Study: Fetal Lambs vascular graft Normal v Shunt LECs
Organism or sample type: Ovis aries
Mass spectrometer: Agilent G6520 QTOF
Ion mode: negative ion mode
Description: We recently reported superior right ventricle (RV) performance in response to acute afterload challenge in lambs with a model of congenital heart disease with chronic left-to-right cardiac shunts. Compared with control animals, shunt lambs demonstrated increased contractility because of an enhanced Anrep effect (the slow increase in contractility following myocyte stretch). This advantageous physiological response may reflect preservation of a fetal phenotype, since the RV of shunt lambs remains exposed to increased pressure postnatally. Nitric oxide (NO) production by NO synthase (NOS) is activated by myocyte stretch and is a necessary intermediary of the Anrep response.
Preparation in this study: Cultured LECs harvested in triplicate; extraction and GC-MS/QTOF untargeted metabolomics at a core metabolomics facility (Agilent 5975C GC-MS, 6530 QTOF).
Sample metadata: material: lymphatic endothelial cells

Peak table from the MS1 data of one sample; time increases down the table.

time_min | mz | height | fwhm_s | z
2.62 | 479.909 | 8.5e2 | 10 | -
2.62 | 294.066 | 8.3e2 | 7 | -
2.62 | 181.856 | 8.2e2 | 15 | -
2.64 | 480.911 | 1.1e3 | 16 | -
2.64 | 438.867 | 9.9e2 | 7 | -
2.64 | 500.949 | 8.8e2 | 16 | -
2.64 | 357.264 | 8.3e2 | 11 | -
2.64 | 440.928 | 7.7e2 | 24 | -
2.66 | 317.080 | 1.4e3 | 28 | -
2.66 | 466.893 | 1.3e3 | 24 | -
2.66 | 857.977 | 1.3e3 | 23 | -
2.66 | 430.917 | 1.2e3 | 7 | -
2.66 | 313.236 | 1.2e3 | 7 | -
2.66 | 129.053 | 1.2e3 | 14 | -
2.66 | 1036.072 | 1.1e3 | 34 | -
2.66 | 160.916 | 1.1e3 | 22 | -
2.66 | 494.932 | 1.1e3 | 12 | -
2.66 | 91.033 | 1.1e3 | 6 | -
2.66 | 229.950 | 1.1e3 | 13 | -
2.66 | 295.057 | 1.0e3 | 10 | -
2.66 | 139.036 | 1.0e3 | 9 | -
2.66 | 1022.064 | 1.0e3 | 16 | -
2.66 | 343.247 | 1.0e3 | 18 | -
2.66 | 281.041 | 1.0e3 | 8 | -
2.66 | 365.011 | 9.4e2 | 30 | -
2.66 | 299.253 | 8.8e2 | 8 | -
2.66 | 896.016 | 8.4e2 | 28 | -
2.66 | 169.086 | 7.9e2 | 15 | -
2.66 | 173.077 | 7.9e2 | 16 | -
2.67 | 249.150 | 1.4e3 | 31 | -
2.67 | 478.914 | 1.4e3 | 16 | -
2.67 | 783.001 | 1.3e3 | 27 | -
2.67 | 416.889 | 1.3e3 | 15 | -
2.67 | 476.914 | 1.2e3 | 13 | -
2.67 | 490.935 | 1.2e3 | 21 | -
2.67 | 1042.030 | 1.0e3 | 25 | -
2.67 | 303.986 | 1.0e3 | 10 | -
2.67 | 827.987 | 1.0e3 | 29 | -
2.67 | 1010.028 | 9.9e2 | 33 | -
2.67 | 421.226 | 9.4e2 | 17 | -
